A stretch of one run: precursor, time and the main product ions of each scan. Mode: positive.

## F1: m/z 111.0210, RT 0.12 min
60.985/28
74.929/27
75.001/27
83.046/21
92.937/22
93.013/999
93.049/21
97.959/50
111.023/631

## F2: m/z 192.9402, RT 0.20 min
51.063/18
56.940/88
114.988/48
118.912/56
128.965/135
136.931/36
146.939/147
146.977/82
146.998/18
148.955/49
150.987/109
151.045/8
159.982/61
159.997/18
160.985/115
161.041/6
164.897/83
174.971/144
183.913/67
192.940/999

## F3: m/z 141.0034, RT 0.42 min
52.997/127
75.001/228
76.997/297
78.967/181
79.010/150
80.994/244
88.953/145
90.906/134
92.996/234
94.963/316
95.008/999
96.073/122
96.926/228
97.085/168
97.966/178
104.995/246
108.975/311
113.022/183
118.921/191
122.951/511
123.003/175
123.044/140

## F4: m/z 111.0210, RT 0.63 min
60.986/203
62.990/57
63.002/107
68.981/42
75.002/999
78.986/72
78.995/47
90.997/50
92.999/125
93.011/359

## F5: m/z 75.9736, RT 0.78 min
57.502/130
58.062/385
66.955/999
75.970/402

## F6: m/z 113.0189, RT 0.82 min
56.940/89
62.979/36
64.997/60
84.959/446
89.968/71
92.990/35
95.008/999
98.971/28
103.970/52
110.003/52
113.018/614

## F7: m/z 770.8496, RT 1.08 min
90.977/81
158.964/141
226.950/999
227.951/51
294.939/63
362.925/376
430.913/288
498.902/91
566.884/47
634.875/29
702.859/39
770.853/21

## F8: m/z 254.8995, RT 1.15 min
80.947/306
186.911/999

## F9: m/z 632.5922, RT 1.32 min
80.947/241
244.869/425
280.846/407
282.851/179
302.827/331
304.825/342
340.805/254
360.789/246
362.788/999
364.779/246
364.834/193
386.811/186
396.759/212
398.763/198
420.740/436
444.765/308
456.722/119
458.720/314
478.697/212
480.748/136
502.727/372
560.684/155

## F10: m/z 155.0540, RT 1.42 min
63.080/84
63.943/317
95.021/999

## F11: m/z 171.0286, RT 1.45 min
64.975/999
96.923/208
110.097/310
113.021/184
122.972/773
123.028/29
141.064/93

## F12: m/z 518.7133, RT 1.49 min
288.862/73
366.822/87
424.775/29
458.731/25
472.688/38
480.749/298
482.695/78
482.743/999
483.358/21
495.199/42
500.728/22
518.718/940

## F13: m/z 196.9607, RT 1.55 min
80.948/999
98.984/841
138.905/39
178.863/28
178.912/49
196.962/626

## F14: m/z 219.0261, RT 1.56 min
120.966/999
158.936/50
159.059/46
180.900/142
182.899/35
200.911/32
219.027/851

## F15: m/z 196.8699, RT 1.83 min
80.948/999
98.984/505
99.040/51
120.963/34
178.865/104
178.909/170
178.961/30
179.090/21
196.867/773

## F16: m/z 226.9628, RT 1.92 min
114.892/12
136.929/196
167.055/105
188.937/12
189.013/11
194.058/11
194.889/105
206.134/18
206.919/16
208.933/41
212.944/28
216.812/39
226.962/999

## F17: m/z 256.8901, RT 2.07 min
80.946/119
82.944/178
103.074/106
138.916/13
140.903/10
158.923/54
162.910/26
174.872/95
198.862/153
210.936/58
218.868/134
218.900/18
220.863/27
220.896/65
220.921/132
224.914/44
238.856/89
238.869/105
238.932/163
256.889/999

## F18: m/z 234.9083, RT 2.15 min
80.949/376
81.002/10
81.890/26
98.918/110
136.926/165
136.958/12
156.133/78
202.992/23
216.848/54
216.868/12
216.914/33
216.985/173
234.907/999

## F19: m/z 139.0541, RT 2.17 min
57.032/31
61.010/57
61.040/56
62.982/50
63.998/83
68.998/23
75.002/37
79.021/999
80.948/437
121.040/210

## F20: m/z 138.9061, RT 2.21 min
79.021/999
80.947/762
84.958/24
121.009/62
138.906/514

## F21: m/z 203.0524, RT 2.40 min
82.941/56
82.966/6
105.073/24
142.966/69
164.929/155
166.938/17
179.928/19
184.942/23
184.969/61
185.004/105
190.872/23
203.052/999

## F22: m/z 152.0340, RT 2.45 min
58.065/175
59.072/999
78.996/113
94.067/57

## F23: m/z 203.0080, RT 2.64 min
56.968/74
80.944/274
120.948/150
137.000/25
138.964/359
148.947/211
152.978/999
153.014/31
164.928/326
166.961/399
166.991/119
172.164/68
184.898/228
203.008/847

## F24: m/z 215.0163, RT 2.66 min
84.957/255
136.930/858
149.909/223
153.907/32
164.960/45
168.943/999
178.879/344
178.953/153
184.832/186
196.858/200
196.896/146
196.928/117
215.018/302

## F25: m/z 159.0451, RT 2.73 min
59.014/46
61.039/135
68.984/88
75.001/64
76.929/41
78.983/25
84.957/62
90.946/49
95.034/25
96.937/36
97.050/172
99.992/47
108.957/44
114.986/28
117.022/512
121.990/71
126.973/58
140.903/58
140.952/199
141.037/134
142.017/999
159.044/201

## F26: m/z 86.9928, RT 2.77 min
58.954/524
59.046/73
68.982/999
86.992/828

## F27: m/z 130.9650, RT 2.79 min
84.960/999
85.029/37
98.983/213
102.940/71
102.994/28
112.956/53
130.965/576

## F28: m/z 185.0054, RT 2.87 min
80.943/138
83.046/160
85.063/268
106.973/270
112.074/347
116.932/145
120.954/963
122.970/425
123.022/209
123.116/604
134.889/212
136.984/999
138.930/127
138.962/347
140.923/255
148.947/115
152.979/377
154.871/160
166.957/411
166.997/133
167.108/260
180.919/229

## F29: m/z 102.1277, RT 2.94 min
57.015/18
60.043/27
69.984/105
70.978/30
72.939/45
72.986/24
75.006/31
84.960/766
97.991/28
102.128/999

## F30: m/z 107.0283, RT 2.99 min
59.009/53
74.931/301
74.961/7
77.017/79
78.952/13
78.995/68
88.952/114
88.989/102
89.016/130
107.028/999

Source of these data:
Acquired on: 6545 Q-TOF LC/MS
Run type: blank
Study: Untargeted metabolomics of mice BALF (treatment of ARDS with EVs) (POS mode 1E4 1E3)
